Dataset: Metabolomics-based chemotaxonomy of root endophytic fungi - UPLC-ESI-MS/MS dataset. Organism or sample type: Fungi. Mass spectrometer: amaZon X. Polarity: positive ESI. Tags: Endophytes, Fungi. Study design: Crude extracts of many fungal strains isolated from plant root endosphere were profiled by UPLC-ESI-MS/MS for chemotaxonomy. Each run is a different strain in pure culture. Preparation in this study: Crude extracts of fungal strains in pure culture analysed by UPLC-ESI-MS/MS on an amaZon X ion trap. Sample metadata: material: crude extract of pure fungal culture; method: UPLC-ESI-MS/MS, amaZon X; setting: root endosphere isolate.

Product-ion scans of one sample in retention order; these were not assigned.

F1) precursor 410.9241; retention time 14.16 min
285.131 [10000]
339.215 [3623]
286.112 [2271]
283.101 [2094]
189.054 [1637]
267.215 [1161]
229.064 [1045]
340.219 [1031]
133.089 [995]
311.163 [825]
325.187 [744]
269.077 [723]
284.156 [709]
175.063 [688]
391.232 [682]
217.090 [609]
257.122 [595]
287.118 [538]

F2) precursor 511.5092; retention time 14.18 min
467.194 [10000]
283.139 [2761]
493.216 [2490]
305.116 [2024]
468.211 [1956]
379.164 [1743]
194.974 [1667]
494.322 [1611]
318.014 [1560]
385.428 [1483]
455.216 [1461]
301.104 [1438]
465.741 [1407]
466.382 [1351]
340.992 [1345]
478.460 [1316]
450.231 [1282]
255.052 [1230]

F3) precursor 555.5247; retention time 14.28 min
511.210 [10000]
493.235 [3708]
413.211 [2684]
512.229 [2579]
467.209 [2215]
361.070 [1794]
537.397 [1551]
296.175 [1509]
537.178 [1466]
494.088 [1463]
178.063 [1445]
536.556 [1395]
297.292 [1387]
405.222 [1361]
283.191 [1338]
379.210 [1291]
538.549 [1178]
264.303 [1100]

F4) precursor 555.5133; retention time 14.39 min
538.493 [10000]
520.555 [8862]
511.174 [7441]
298.169 [6523]
282.287 [4268]
283.306 [4011]
423.206 [3652]
300.165 [3635]
493.210 [2209]
445.090 [2034]
527.122 [2014]
537.173 [1835]
405.113 [1794]
397.182 [1709]
553.165 [1670]
490.543 [1576]
509.034 [1398]
217.243 [1317]

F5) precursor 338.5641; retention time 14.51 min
321.278 [10000]
303.274 [9194]
322.277 [2334]
304.263 [1591]
191.137 [859]
163.160 [801]
135.073 [786]
240.195 [781]
165.129 [704]
149.111 [697]
177.189 [688]
205.157 [685]
247.190 [647]
193.117 [566]
219.155 [565]
226.205 [562]
198.108 [519]
233.115 [503]

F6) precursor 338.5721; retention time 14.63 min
321.298 [10000]
303.267 [9712]
322.289 [2167]
304.270 [1735]
149.121 [992]
205.173 [936]
111.079 [841]
167.087 [819]
226.115 [751]
219.150 [688]
254.212 [648]
177.111 [640]
247.189 [595]
212.165 [590]
163.136 [580]
135.079 [565]
109.095 [537]
123.104 [535]

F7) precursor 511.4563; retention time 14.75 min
467.179 [10000]
283.083 [5991]
468.215 [5723]
327.208 [3479]
361.209 [3330]
374.178 [2279]
405.202 [2261]
465.326 [2172]
424.172 [2123]
493.446 [2068]
449.085 [1885]
196.090 [1669]
339.116 [1667]
199.004 [1558]
379.108 [1548]
397.241 [1503]
195.055 [1338]
196.243 [1234]

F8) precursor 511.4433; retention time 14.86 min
255.088 [10000]
467.242 [4580]
197.061 [2632]
493.363 [2296]
256.053 [1772]
468.338 [1597]
465.308 [1406]
212.965 [1077]
405.296 [1072]
496.741 [1013]
192.897 [974]
493.149 [950]
379.068 [927]
301.044 [917]
339.092 [897]
464.991 [852]
361.196 [681]
382.241 [668]

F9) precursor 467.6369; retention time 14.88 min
239.101 [10000]
423.159 [8501]
283.090 [5244]
448.486 [4651]
449.151 [4075]
450.503 [2725]
465.227 [2278]
405.236 [1923]
242.859 [1913]
361.134 [1671]
296.365 [1638]
210.097 [1617]
379.022 [1561]
322.304 [1490]
450.085 [1489]
327.066 [1469]
315.240 [1433]
387.147 [1423]

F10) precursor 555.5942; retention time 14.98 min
511.247 [10000]
512.291 [4803]
298.262 [3286]
493.196 [2890]
257.178 [2597]
423.155 [2505]
300.263 [2476]
371.224 [2419]
537.975 [2391]
487.150 [2181]
431.219 [2049]
537.395 [1889]
537.188 [1782]
299.022 [1695]
282.272 [1589]
467.245 [1444]
494.241 [1438]
401.274 [1359]

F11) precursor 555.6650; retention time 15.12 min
511.161 [10000]
467.157 [2903]
423.069 [2074]
535.444 [1809]
468.336 [1671]
512.375 [1594]
405.155 [1561]
361.160 [1550]
512.211 [1537]
371.159 [1419]
513.180 [1398]
537.275 [1397]
537.027 [1268]
493.240 [1216]
299.237 [1143]
540.459 [1066]
413.272 [1022]
483.178 [960]

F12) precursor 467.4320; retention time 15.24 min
239.095 [10000]
423.207 [9419]
354.998 [7271]
451.322 [5469]
405.128 [4568]
449.367 [3921]
351.168 [3738]
448.474 [3403]
283.151 [3142]
300.190 [2878]
338.261 [2871]
398.741 [2812]
198.932 [2703]
339.140 [2688]
331.116 [2666]
465.143 [2576]
356.366 [2522]
421.250 [2493]

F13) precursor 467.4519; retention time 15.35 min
423.216 [10000]
392.371 [4829]
386.994 [4270]
448.400 [4099]
424.261 [3921]
450.387 [2766]
299.142 [2610]
449.459 [2472]
339.164 [2372]
393.204 [2347]
283.117 [2002]
327.063 [1892]
333.359 [1869]
311.241 [1810]
188.053 [1710]
278.116 [1667]
447.520 [1644]
369.147 [1570]

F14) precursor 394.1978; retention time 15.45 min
134.089 [10000]
323.225 [3704]
322.268 [2903]
173.086 [1465]
135.070 [650]
282.231 [628]
252.112 [342]
324.224 [335]
213.070 [301]
174.078 [299]
308.194 [292]
267.171 [250]
375.270 [211]

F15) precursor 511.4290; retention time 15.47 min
467.196 [10000]
327.113 [4263]
468.249 [3064]
283.056 [2900]
449.285 [2598]
361.209 [2089]
478.272 [2048]
315.167 [1766]
369.268 [1689]
471.178 [1654]
452.206 [1639]
379.132 [1577]
491.447 [1420]
385.430 [1304]
382.242 [1278]
405.099 [1241]
256.960 [1208]
494.367 [1198]

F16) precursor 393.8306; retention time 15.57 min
268.144 [10000]
269.151 [4553]
267.144 [2158]
335.234 [1064]
199.095 [850]
211.120 [834]
251.129 [787]
134.079 [751]
309.228 [564]
323.227 [529]
225.103 [520]
375.204 [482]
270.124 [470]
253.143 [441]
336.189 [437]
212.087 [414]
265.156 [397]
291.115 [386]

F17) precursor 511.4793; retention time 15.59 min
467.150 [10000]
449.195 [8042]
468.091 [3330]
369.022 [2793]
361.116 [2563]
493.091 [2491]
492.328 [2332]
327.304 [2084]
283.336 [1865]
405.042 [1827]
468.344 [1815]
335.084 [1802]
411.492 [1768]
305.092 [1759]
325.334 [1735]
237.147 [1676]
317.306 [1597]
467.356 [1517]

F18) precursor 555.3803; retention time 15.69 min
511.183 [10000]
512.227 [4119]
371.145 [2614]
405.099 [2594]
467.154 [2518]
493.505 [2386]
519.147 [2190]
468.268 [1975]
357.022 [1942]
493.171 [1804]
327.126 [1792]
497.522 [1634]
389.154 [1538]
199.137 [1413]
467.299 [1344]
511.428 [1341]
538.524 [1332]
517.387 [1270]

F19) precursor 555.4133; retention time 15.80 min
511.243 [10000]
467.190 [3250]
371.110 [3015]
512.188 [1830]
305.133 [1306]
497.433 [1295]
520.928 [1134]
538.289 [1125]
406.222 [1060]
327.117 [1052]
493.108 [1042]
259.083 [989]
498.590 [900]
345.210 [801]
215.014 [743]
509.287 [729]
387.397 [728]
539.273 [713]

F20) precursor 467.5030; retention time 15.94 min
423.259 [10000]
239.115 [7427]
425.710 [4924]
311.110 [3293]
291.110 [2883]
242.928 [2788]
421.281 [2432]
405.136 [2385]
431.181 [2305]
317.203 [2300]
447.522 [2083]
312.022 [2078]
274.022 [2028]
223.148 [1930]
355.108 [1683]
350.115 [1624]
353.178 [1588]
395.303 [1583]

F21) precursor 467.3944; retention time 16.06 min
423.204 [10000]
449.082 [5820]
421.195 [5654]
239.041 [5342]
380.076 [5215]
283.078 [5034]
419.212 [4436]
405.131 [3796]
335.112 [3389]
385.288 [2793]
408.240 [2429]
360.023 [2373]
379.143 [2185]
239.233 [2125]
388.775 [2112]
354.941 [2085]
266.991 [1953]
420.335 [1946]

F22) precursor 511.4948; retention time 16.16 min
467.190 [10000]
465.204 [4893]
449.225 [4048]
361.201 [3643]
405.118 [3481]
379.148 [2856]
283.329 [2849]
272.871 [2834]
283.042 [2783]
414.241 [2676]
327.168 [2585]
493.213 [2529]
495.428 [2347]
333.148 [1969]
468.112 [1779]
287.178 [1696]
335.085 [1575]
317.008 [1449]

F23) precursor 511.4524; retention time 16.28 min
467.200 [10000]
283.144 [5250]
468.229 [4525]
442.741 [4055]
495.230 [4040]
383.085 [4028]
423.163 [3552]
444.334 [3430]
327.331 [3370]
259.137 [3100]
494.425 [3070]
379.086 [2960]
361.139 [2822]
337.178 [2712]
272.209 [2610]
413.241 [2565]
450.240 [2496]
256.089 [2296]

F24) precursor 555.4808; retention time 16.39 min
511.219 [10000]
519.437 [5865]
461.372 [3602]
423.227 [3451]
467.233 [2839]
493.242 [2517]
361.111 [1765]
331.241 [1639]
537.175 [1477]
512.302 [1368]
405.083 [1194]
520.345 [1181]
514.466 [1139]
521.419 [1130]
449.149 [1118]
298.255 [1007]
509.210 [999]
553.201 [985]

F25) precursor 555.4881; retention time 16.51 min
511.214 [10000]
423.173 [2848]
493.180 [2300]
327.204 [1665]
272.866 [1517]
405.154 [1497]
519.257 [1398]
512.306 [1382]
467.068 [1297]
494.241 [1274]
539.212 [1255]
339.022 [1253]
456.679 [1138]
320.084 [1119]
160.959 [1094]
537.303 [1083]
406.256 [998]
553.265 [995]

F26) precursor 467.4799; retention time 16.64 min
423.128 [10000]
239.083 [9414]
451.237 [7646]
283.098 [5996]
215.033 [5566]
338.153 [4954]
465.161 [3916]
465.336 [3838]
272.241 [3718]
369.275 [3420]
421.283 [3293]
337.266 [3284]
312.167 [3196]
186.959 [2817]
448.296 [2683]
175.866 [2568]
342.209 [2515]
412.678 [2415]

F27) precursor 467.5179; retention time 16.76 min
423.171 [10000]
239.035 [4021]
421.213 [2585]
355.041 [2452]
261.022 [2139]
283.080 [1982]
133.079 [1947]
198.888 [1902]
139.054 [1742]
241.178 [1604]
321.147 [1416]
424.026 [1359]
283.228 [1351]
302.053 [1338]
313.065 [1272]
189.084 [1270]
314.241 [1229]
355.990 [1209]

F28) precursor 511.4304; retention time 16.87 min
467.205 [10000]
283.094 [8857]
423.203 [6025]
385.272 [5435]
468.969 [3572]
449.295 [3508]
361.045 [3486]
468.152 [3303]
379.109 [3298]
284.244 [3127]
449.029 [2815]
327.188 [2512]
493.356 [2507]
440.287 [2446]
265.203 [2427]
326.741 [2391]
206.022 [2241]
272.996 [2080]

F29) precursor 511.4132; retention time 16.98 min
467.229 [10000]
283.110 [3767]
493.074 [3533]
327.178 [2502]
397.305 [2017]
405.082 [1841]
368.300 [1570]
256.209 [1443]
227.084 [1407]
398.230 [1366]
495.241 [1288]
491.366 [1254]
270.315 [1165]
361.136 [1147]
357.022 [1121]
424.154 [1110]
451.217 [1108]
215.178 [1106]

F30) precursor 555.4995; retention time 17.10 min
511.172 [10000]
493.189 [5365]
512.164 [5033]
449.205 [4571]
537.167 [3429]
405.163 [3206]
536.357 [2373]
537.363 [2372]
214.959 [2275]
510.522 [2172]
281.303 [2156]
335.991 [2094]
256.991 [1905]
516.459 [1836]
467.130 [1790]
535.462 [1560]
553.277 [1560]
371.060 [1425]

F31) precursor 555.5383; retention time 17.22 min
511.156 [10000]
301.101 [2828]
327.132 [2325]
371.273 [2081]
512.256 [1737]
537.379 [1570]
379.131 [1365]
183.085 [1298]
214.928 [1294]
221.087 [1240]
256.964 [1202]
447.366 [1153]
493.084 [1084]
350.272 [1070]
229.028 [930]
349.116 [864]
393.390 [859]
454.241 [851]

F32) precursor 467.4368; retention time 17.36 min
423.122 [10000]
421.210 [6387]
239.075 [5288]
405.048 [3669]
413.334 [2939]
385.399 [2612]
355.005 [2566]
133.071 [2406]
406.121 [2323]
261.085 [2223]
300.680 [2185]
422.210 [2185]
242.897 [1897]
451.348 [1765]
447.241 [1755]
283.161 [1748]
198.960 [1676]
258.985 [1577]

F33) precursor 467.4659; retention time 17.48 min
423.153 [10000]
283.115 [8711]
451.268 [6338]
449.246 [6304]
239.134 [5322]
311.059 [4734]
399.161 [4680]
335.096 [3835]
261.023 [3774]
354.997 [3677]
382.334 [3098]
446.241 [3027]
405.044 [3025]
314.178 [2991]
424.293 [2793]
447.209 [2600]
244.942 [2551]
353.286 [2466]

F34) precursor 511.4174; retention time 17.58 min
467.256 [10000]
282.981 [4656]
327.190 [4224]
468.252 [4023]
493.256 [4004]
443.053 [1946]
495.420 [1918]
379.215 [1804]
449.177 [1781]
284.241 [1714]
256.226 [1577]
423.020 [1571]
413.232 [1464]
493.960 [1385]
242.928 [1293]
286.991 [1208]
274.053 [1194]
494.553 [1130]

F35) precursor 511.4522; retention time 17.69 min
467.199 [10000]
449.142 [4082]
327.177 [3152]
256.321 [2294]
493.175 [2166]
506.990 [2166]
283.105 [2084]
405.148 [1978]
317.105 [1925]
375.147 [1869]
222.147 [1838]
450.178 [1832]
423.129 [1825]
495.385 [1793]
270.272 [1791]
228.128 [1698]
494.204 [1477]
305.148 [1373]

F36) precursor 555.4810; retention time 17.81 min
511.153 [10000]
537.260 [5054]
406.111 [3340]
379.105 [2932]
547.554 [2760]
467.193 [2610]
504.091 [2522]
479.746 [2049]
539.348 [1808]
514.465 [1782]
512.328 [1639]
371.246 [1592]
437.303 [1378]
493.084 [1354]
494.170 [1337]
327.149 [1265]
536.579 [1247]
388.835 [1246]

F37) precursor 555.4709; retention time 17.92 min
511.201 [10000]
467.143 [3022]
177.019 [1962]
493.237 [1361]
441.209 [1237]
423.283 [1155]
512.299 [1028]
526.795 [997]
405.043 [973]
533.036 [948]
536.630 [927]
449.306 [913]
519.178 [912]
256.989 [840]
498.709 [804]
379.206 [785]
514.047 [784]
503.550 [760]

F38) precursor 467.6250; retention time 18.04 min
423.223 [10000]
337.083 [8706]
339.148 [8159]
445.281 [7520]
300.301 [7485]
419.758 [6274]
424.233 [6064]
340.032 [4048]
417.213 [4019]
409.321 [3918]
444.199 [3872]
412.696 [3818]
461.330 [3547]
317.161 [3347]
465.733 [3311]
227.009 [3308]
282.979 [3291]
463.754 [3235]

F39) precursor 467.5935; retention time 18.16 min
423.209 [10000]
337.137 [6924]
339.152 [6343]
319.131 [4875]
435.958 [4849]
446.177 [3801]
366.952 [3691]
459.715 [3616]
327.145 [3440]
385.421 [3379]
188.986 [3374]
392.184 [3328]
445.214 [3323]
300.223 [3142]
338.173 [3105]
283.121 [3086]
465.180 [2898]
447.129 [2864]

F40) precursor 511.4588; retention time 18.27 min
467.258 [10000]
449.191 [2983]
450.211 [2451]
423.241 [2294]
495.312 [2180]
405.165 [1816]
509.087 [1741]
424.148 [1580]
379.153 [1521]
257.091 [1519]
327.158 [1416]
273.055 [1393]
420.187 [1346]
493.586 [1305]
501.612 [1284]
287.223 [1271]
438.354 [1205]
492.919 [1179]

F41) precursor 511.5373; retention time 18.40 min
467.229 [10000]
490.480 [2988]
453.913 [2812]
423.116 [2561]
468.145 [2083]
499.761 [1896]
449.207 [1837]
485.710 [1720]
497.897 [1665]
258.022 [1649]
487.988 [1592]
413.180 [1541]
495.022 [1477]
317.142 [1393]
496.045 [1326]
489.830 [1233]
493.660 [1154]
501.991 [1142]

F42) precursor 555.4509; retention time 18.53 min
511.273 [10000]
493.177 [4601]
379.127 [2307]
423.265 [2231]
467.249 [2171]
362.900 [1979]
455.181 [1933]
455.357 [1743]
512.287 [1624]
492.522 [1441]
449.275 [1428]
423.718 [1353]
465.088 [1274]
515.709 [1274]
499.053 [1234]
347.022 [1211]
301.042 [1129]
539.163 [1115]

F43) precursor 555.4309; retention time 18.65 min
511.245 [10000]
494.794 [3580]
525.617 [3536]
493.089 [2707]
531.573 [2648]
361.162 [2575]
423.195 [2363]
491.342 [2319]
455.181 [2304]
536.249 [2121]
388.109 [2095]
454.460 [2054]
537.358 [1821]
468.199 [1620]
480.523 [1605]
405.299 [1564]
433.231 [1524]
496.210 [1442]

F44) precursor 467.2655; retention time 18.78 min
423.176 [10000]
448.165 [5879]
310.050 [3994]
429.459 [3591]
421.139 [3420]
377.772 [3394]
436.917 [3359]
465.125 [3142]
386.897 [3076]
258.069 [3013]
393.307 [2954]
449.739 [2810]
443.456 [2656]
449.106 [2578]
385.114 [2573]
438.789 [2537]
273.142 [2476]
437.731 [2469]

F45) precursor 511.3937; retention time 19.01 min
467.186 [10000]
379.136 [5381]
488.437 [4224]
468.219 [3240]
496.033 [2822]
453.275 [2600]
493.202 [2468]
494.440 [2393]
426.809 [2368]
492.363 [2356]
492.688 [2122]
459.344 [2067]
494.105 [1899]
377.272 [1886]
474.709 [1694]
437.338 [1682]
506.773 [1648]
450.944 [1584]

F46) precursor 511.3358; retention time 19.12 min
492.728 [10000]
458.397 [7144]
493.927 [7119]
418.147 [6904]
493.459 [6650]
413.199 [5557]
490.843 [5474]
501.334 [4802]
487.241 [4607]
496.397 [4607]
454.774 [4539]
446.960 [4346]
468.119 [4241]
371.209 [4180]
493.026 [4043]
475.826 [3977]
507.898 [3882]
506.538 [3835]

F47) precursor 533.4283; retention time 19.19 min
445.188 [10000]
515.171 [8008]
215.070 [7871]
383.112 [6504]
489.224 [6069]
176.999 [5742]
188.965 [5571]
283.129 [4651]
251.207 [4099]
509.345 [3364]
446.218 [3030]
341.085 [2930]
295.288 [2900]
495.553 [2859]
195.173 [2808]
507.223 [2800]
515.515 [2771]
206.897 [2725]

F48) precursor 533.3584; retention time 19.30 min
445.237 [10000]
295.117 [4863]
177.042 [4575]
251.044 [3643]
283.031 [3333]
189.034 [3203]
383.219 [3132]
220.985 [2805]
215.109 [2571]
489.226 [2502]
239.051 [2239]
221.780 [2178]
515.064 [2140]
207.082 [2059]
328.156 [1825]
357.154 [1819]
490.226 [1799]
427.170 [1718]

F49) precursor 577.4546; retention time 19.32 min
533.151 [10000]
445.196 [5620]
489.239 [4956]
215.052 [4910]
259.157 [4824]
177.052 [4390]
383.192 [3796]
473.272 [3630]
195.072 [3579]
283.091 [3538]
471.184 [3306]
327.029 [3040]
531.709 [2986]
188.952 [2590]
175.035 [2507]
490.194 [2421]
206.960 [2277]
354.961 [2196]

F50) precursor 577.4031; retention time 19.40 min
533.206 [10000]
339.015 [7368]
357.173 [7227]
489.338 [7026]
177.091 [6499]
214.992 [5327]
232.992 [4250]
295.015 [3962]
383.130 [3564]
221.090 [3481]
239.070 [3340]
556.647 [3149]
557.939 [3015]
479.317 [2996]
188.999 [2852]
171.114 [2847]
382.775 [2761]
195.029 [2737]
